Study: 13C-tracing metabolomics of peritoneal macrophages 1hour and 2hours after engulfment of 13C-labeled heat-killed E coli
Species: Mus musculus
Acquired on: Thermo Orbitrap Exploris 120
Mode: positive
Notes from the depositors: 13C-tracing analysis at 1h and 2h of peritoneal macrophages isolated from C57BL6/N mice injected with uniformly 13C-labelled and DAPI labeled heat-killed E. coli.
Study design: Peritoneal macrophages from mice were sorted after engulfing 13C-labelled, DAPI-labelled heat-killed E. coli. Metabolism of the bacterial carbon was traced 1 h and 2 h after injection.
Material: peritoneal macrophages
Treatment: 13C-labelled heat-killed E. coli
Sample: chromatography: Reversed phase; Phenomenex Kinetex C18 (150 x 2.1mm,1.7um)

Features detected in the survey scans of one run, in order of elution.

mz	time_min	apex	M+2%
689.497	3.65	3.9e4	-
70.065	3.66	1.2e5	-
448.291	3.66	4.6e4	-
523.379	3.66	3.8e4	-
558.486	3.67	6.5e4	-
391.284	3.67	7.1e5	-
436.342	3.67	6.8e4	-
147.984	3.67	6.4e4	-
454.293	3.67	5.1e4	-
149.023	3.67	4.7e4	-
710.519	3.68	4.5e5	-
252.876	3.68	1.6e5	-
78.835	3.68	8.5e4	-
316.848	3.68	7.6e4	-
385.178	3.68	6.4e4	-
228.956	3.68	4.3e4	-
551.411	3.68	4.0e4	-
326.877	3.68	3.6e5	-
425.215	3.68	2.5e5	-
320.864	3.68	1.5e5	-
243.942	3.68	6.4e4	-
536.504	3.68	5.2e4	-
394.864	3.68	4.9e4	-
216.923	3.69	7.8e5	-
294.939	3.69	7.6e5	-
793.528	3.69	2.6e5	-
462.852	3.69	1.4e5	-
116.107	3.69	1.2e5	-
556.860	3.69	1.1e5	-
388.851	3.69	1.1e5	-
422.882	3.69	8.2e4	-
702.864	3.69	6.5e4	-
598.827	3.69	6.1e4	-
452.823	3.69	5.5e4	-
747.524	3.69	5.4e4	-
624.848	3.69	5.3e4	-
524.826	3.69	5.2e4	-
721.507	3.69	5.2e4	-
666.815	3.69	4.4e4	-
242.848	3.69	4.3e4	-
206.894	3.69	4.1e4	-
362.926	3.69	8.3e5	-
430.914	3.69	6.9e5	-
116.144	3.69	6.9e5	-
498.901	3.69	3.6e5	-
420.885	3.69	2.8e5	-
218.920	3.69	2.6e5	-
352.898	3.69	2.5e5	-
736.544	3.69	1.9e5	-
78.724	3.69	1.9e5	-
566.889	3.69	1.9e5	-
184.889	3.69	1.9e5	-
488.873	3.69	1.5e5	-
530.839	3.69	1.2e5	-
118.123	3.69	1.1e5	-
634.877	3.69	1.1e5	-
354.895	3.69	8.5e4	-
456.839	3.69	7.8e4	-
764.576	3.69	7.8e4	-
298.882	3.69	6.7e4	-
410.856	3.69	6.7e4	-
749.533	3.69	6.6e4	-
247.167	3.69	5.1e4	-
520.811	3.69	4.9e4	-
192.138	3.69	4.8e4	-
204.175	3.69	4.4e4	-
342.869	3.69	4.1e4	-
108.068	3.69	3.8e4	-
213.142	3.70	8.3e5	-
663.454	3.70	8.0e5	-
763.607	3.70	3.8e5	-
731.492	3.70	3.4e5	13
416.373	3.70	2.6e5	-
162.907	3.70	2.3e5	-
164.143	3.70	1.9e5	-
518.376	3.70	1.9e5	-
409.272	3.70	1.7e5	-
790.538	3.70	1.5e5	-
796.524	3.70	1.5e5	-
229.137	3.70	1.4e5	-
148.112	3.70	1.4e5	-
174.128	3.70	1.3e5	-
194.118	3.70	1.2e5	-
223.180	3.70	1.1e5	-
495.300	3.70	9.8e4	-
123.965	3.70	9.8e4	-
202.159	3.70	9.1e4	-
178.159	3.70	8.1e4	-
103.956	3.70	7.9e4	-
76.160	3.70	7.6e4	-
843.515	3.70	7.3e4	-
767.542	3.70	7.2e4	-
171.186	3.70	7.0e4	-
812.520	3.70	6.9e4	-
750.561	3.70	6.0e4	-
461.285	3.70	5.4e4	-
918.542	3.70	5.3e4	-
446.888	3.70	5.2e4	-
310.913	3.70	5.2e4	-
378.900	3.70	5.1e4	-
105.043	3.70	5.0e4	-
75.609	3.70	5.0e4	-
874.555	3.70	4.5e4	-
668.596	3.70	4.5e4	-
214.141	3.70	4.1e4	-
692.835	3.70	3.9e4	-
819.515	3.70	3.9e4	-
176.143	3.70	5.4e5	-
129.066	3.70	1.7e5	-
131.082	3.70	1.7e5	-
701.410	3.70	1.5e5	-
780.589	3.70	1.3e5	-
242.925	3.70	1.3e5	-
176.093	3.70	1.2e5	-
434.324	3.70	1.2e5	-
388.342	3.70	1.0e5	-
473.318	3.70	1.0e5	-
141.102	3.70	9.3e4	-
166.097	3.70	8.9e4	-
190.159	3.70	8.3e4	-
726.463	3.70	8.2e4	-
164.043	3.70	8.0e4	-
86.097	3.70	6.9e4	-
114.074	3.70	5.6e4	-
727.565	3.70	5.3e4	-
800.557	3.70	5.2e4	-
164.101	3.70	4.7e4	-
776.557	3.70	4.7e4	-
744.494	3.70	4.5e4	-
167.118	3.70	4.4e4	-
237.182	3.70	3.9e4	-
135.067	3.70	3.7e4	-
87.092	3.70	8.7e5	-
768.555	3.70	2.9e5	-
850.555	3.70	1.5e5	-
818.568	3.70	1.5e5	-
824.538	3.70	1.2e5	-
101.108	3.70	1.2e5	-
722.512	3.70	1.1e5	-
876.571	3.70	6.7e4	-
802.572	3.70	6.2e4	-
740.522	3.70	3.6e4	-
118.086	3.71	5.6e5	-
140.068	3.71	4.0e5	-
796.586	3.71	3.5e5	-
136.112	3.71	2.6e5	-
746.571	3.71	2.0e5	-
766.538	3.71	1.6e5	-
778.575	3.71	1.5e5	-
158.096	3.71	1.0e5	-
788.521	3.71	9.3e4	-
665.461	3.71	8.9e4	-
108.081	3.71	8.4e4	-
798.541	3.71	5.5e4	-
84.622	3.71	3.8e4	-
769.594	3.71	3.7e5	-
832.584	3.71	3.1e5	-
816.589	3.71	2.8e5	-
249.915	3.71	1.5e5	-
345.898	3.71	1.3e5	-
277.910	3.71	1.2e5	-
413.885	3.71	1.1e5	-
810.527	3.71	1.0e5	-
834.526	3.71	9.2e4	-
317.903	3.71	9.2e4	-
909.546	3.71	8.8e4	-
750.543	3.71	8.6e4	-
795.069	3.71	7.8e4	-
743.576	3.71	7.1e4	-
838.633	3.71	7.1e4	-
754.537	3.71	6.5e4	-
784.513	3.71	6.2e4	-
839.563	3.71	5.8e4	-
737.580	3.71	5.0e4	-
87.401	3.71	4.4e4	-
725.557	3.72	5.3e5	-
811.605	3.72	3.1e5	-
100.112	3.72	2.6e5	-
811.669	3.72	2.4e5	-
222.954	3.72	1.9e5	-
397.324	3.72	1.2e5	-
772.525	3.72	9.3e4	-
833.651	3.72	8.2e4	-
304.300	3.72	7.5e4	-
78.175	3.72	6.8e4	-
244.181	3.72	8.5e5	-
216.150	3.72	6.2e5	-
221.201	3.72	5.2e5	-
242.165	3.72	4.5e5	-
117.139	3.72	2.2e5	-
122.594	3.72	1.3e5	-
103.087	3.72	9.7e4	-
768.590	3.73	7.8e5	-
187.980	3.73	3.3e5	-
744.591	3.73	2.4e5	-
238.907	3.73	2.1e5	-
813.685	3.73	1.9e5	-
101.009	3.73	1.9e5	-
794.606	3.73	8.6e5	-
810.602	3.73	6.8e5	-
315.929	3.73	6.0e5	-
190.978	3.73	5.4e5	-
746.607	3.73	4.7e5	-
720.591	3.73	4.2e5	-
352.291	3.73	4.1e5	-
448.751	3.73	2.7e5	-
770.606	3.73	2.5e5	-
317.925	3.73	2.4e5	-
292.913	3.73	1.7e5	-
201.973	3.73	1.6e5	-
797.626	3.73	1.4e5	-
381.330	3.73	1.3e5	-
747.574	3.73	1.1e5	-
354.932	3.74	8.8e5	-
123.040	3.74	8.6e5	-
211.011	3.74	8.5e5	-
114.558	3.74	8.0e5	-
224.989	3.74	7.7e5	-
78.999	3.74	7.7e5	-
120.526	3.74	6.2e5	-
83.536	3.74	5.7e5	-
169.046	3.74	5.6e5	-
284.911	3.74	5.5e5	-
92.006	3.74	5.5e5	-
101.011	3.74	5.3e5	-
221.994	3.74	4.3e5	-
422.735	3.74	4.2e5	-
142.984	3.74	4.2e5	-
134.530	3.74	4.1e5	-
133.975	3.74	4.0e5	-
404.743	3.74	3.9e5	-
399.770	3.74	3.8e5	-
102.509	3.74	3.6e5	-
114.518	3.74	3.5e5	-
70.991	3.74	3.4e5	-
182.022	3.74	3.4e5	-
102.553	3.74	3.2e5	-
343.924	3.74	3.0e5	-
383.789	3.74	2.8e5	-
435.306	3.74	2.8e5	-
133.030	3.74	2.8e5	-
286.906	3.74	2.7e5	-
322.887	3.74	2.7e5	-
210.013	3.74	2.5e5	-
399.286	3.74	2.3e5	-
331.916	3.74	2.3e5	-
178.982	3.74	2.2e5	-
147.952	3.74	2.2e5	-
257.939	3.74	2.1e5	-
508.377	3.74	2.1e5	-
412.759	3.74	1.9e5	-
274.903	3.74	1.8e5	-
320.908	3.74	1.7e5	-
74.032	3.74	1.7e5	-
202.996	3.74	1.6e5	-
91.006	3.74	5.9e5	-
133.031	3.74	4.6e5	-
309.900	3.74	3.8e5	-
128.019	3.74	3.5e5	-
311.896	3.74	3.4e5	-
176.952	3.74	3.3e5	-
152.047	3.74	3.2e5	-
190.489	3.74	2.9e5	-
124.964	3.74	2.2e5	-
311.162	3.74	2.1e5	-
705.582	3.74	2.1e5	-
324.883	3.74	2.0e5	-
359.877	3.74	1.6e5	-
159.987	3.74	1.5e5	-
344.289	3.74	1.4e5	-
334.912	3.74	7.8e5	-
291.890	3.74	6.4e5	-
101.012	3.74	6.2e5	-
293.885	3.74	4.7e5	-
273.917	3.74	3.4e5	-
434.298	3.74	3.4e5	-
425.749	3.74	2.6e5	-
113.515	3.74	2.6e5	-
113.528	3.74	2.5e5	-
391.779	3.74	2.5e5	-
446.735	3.74	2.3e5	-
314.944	3.74	2.3e5	-
336.908	3.74	1.9e5	-
100.957	3.74	1.8e5	-
68.994	3.75	8.0e5	-
143.997	3.75	7.6e5	-
69.994	3.75	7.1e5	-
153.993	3.75	6.9e5	-
343.787	3.75	6.8e5	-
163.965	3.75	6.0e5	-
140.962	3.75	5.8e5	-
121.023	3.75	4.6e5	-
434.735	3.75	4.4e5	-
386.762	3.75	4.0e5	-
112.967	3.75	3.8e5	-
145.981	3.75	3.8e5	-
398.762	3.75	3.6e5	-
79.018	3.75	3.6e5	-
92.005	3.75	3.2e5	-
93.503	3.75	2.8e5	-
307.900	3.75	2.6e5	-
331.676	3.75	2.6e5	-
175.480	3.75	2.3e5	-
144.989	3.75	2.2e5	-
144.957	3.75	2.2e5	-
88.004	3.75	2.2e5	-
176.954	3.75	2.1e5	-
275.912	3.75	2.1e5	-
425.766	3.75	2.0e5	-
443.248	3.75	1.9e5	-
444.256	3.75	1.9e5	-
103.032	3.75	1.6e5	-
423.743	3.75	1.4e5	-
187.995	3.75	1.3e5	-
184.485	3.75	8.8e5	-
84.081	3.75	8.1e5	-
330.916	3.75	7.8e5	-
704.579	3.75	7.6e5	-
401.761	3.75	6.1e5	-
104.031	3.75	4.6e5	-
472.246	3.75	4.3e5	-
157.989	3.75	3.8e5	-
419.756	3.75	3.8e5	-
291.885	3.75	3.7e5	-
139.018	3.75	3.4e5	-
115.050	3.75	3.2e5	-
153.959	3.75	3.2e5	-
208.015	3.75	3.2e5	-
326.937	3.75	2.9e5	-
312.943	3.75	2.8e5	-
261.465	3.75	2.8e5	-
120.536	3.75	2.7e5	-
249.957	3.75	2.6e5	-
134.032	3.75	2.3e5	-
178.949	3.75	2.2e5	-
404.244	3.75	2.1e5	-
313.929	3.75	2.1e5	-
546.489	3.75	2.1e5	-
119.957	3.75	2.0e5	-
153.045	3.75	2.0e5	-
252.460	3.75	1.8e5	-
424.777	3.75	1.6e5	-
732.555	3.75	1.6e5	-
108.518	3.76	8.4e5	-
271.917	3.76	5.9e5	-
132.032	3.76	5.2e5	-
123.049	3.76	5.1e5	-
224.012	3.76	5.1e5	-
70.013	3.76	4.9e5	-
82.022	3.76	4.2e5	-
788.544	3.76	3.8e5	-
482.361	3.76	3.5e5	-
131.035	3.76	3.4e5	-
463.259	3.76	3.1e5	-
412.777	3.76	3.0e5	-
416.780	3.76	2.9e5	-
160.984	3.76	2.8e5	-
320.887	3.76	2.8e5	-
332.911	3.76	2.8e5	-
206.020	3.76	2.6e5	-
169.984	3.76	2.5e5	-
478.330	3.76	2.4e5	-
395.757	3.76	2.2e5	-
213.010	3.76	2.0e5	-
435.733	3.76	1.8e5	-
286.892	3.76	1.7e5	-
407.275	3.76	1.6e5	-
415.261	3.76	6.7e5	-
140.041	3.76	5.6e5	-
131.022	3.76	5.1e5	-
91.028	3.76	5.0e5	-
371.265	3.76	3.7e5	-
163.491	3.76	3.6e5	-
421.735	3.76	3.5e5	-
154.486	3.76	2.6e5	-
813.548	3.76	2.0e5	-
433.800	3.76	1.7e5	-
407.756	3.77	7.6e5	-
406.748	3.77	5.4e5	-
131.023	3.77	4.6e5	-
102.533	3.77	3.6e5	-
174.988	3.77	3.0e5	-
432.764	3.77	3.0e5	-
172.991	3.77	2.9e5	-
129.524	3.77	2.7e5	-
142.959	3.77	2.5e5	-
155.975	3.77	2.4e5	-
97.969	3.77	2.2e5	-
322.883	3.77	2.1e5	-
454.249	3.77	2.1e5	-
177.981	3.77	1.8e5	-
406.338	3.77	1.7e5	-
411.740	3.77	1.6e5	-
420.764	3.77	5.5e5	-
119.514	3.77	5.4e5	-
310.162	3.77	5.3e5	-
403.743	3.77	5.3e5	-
181.996	3.77	5.2e5	-
424.766	3.77	4.3e5	-
118.017	3.77	4.3e5	-
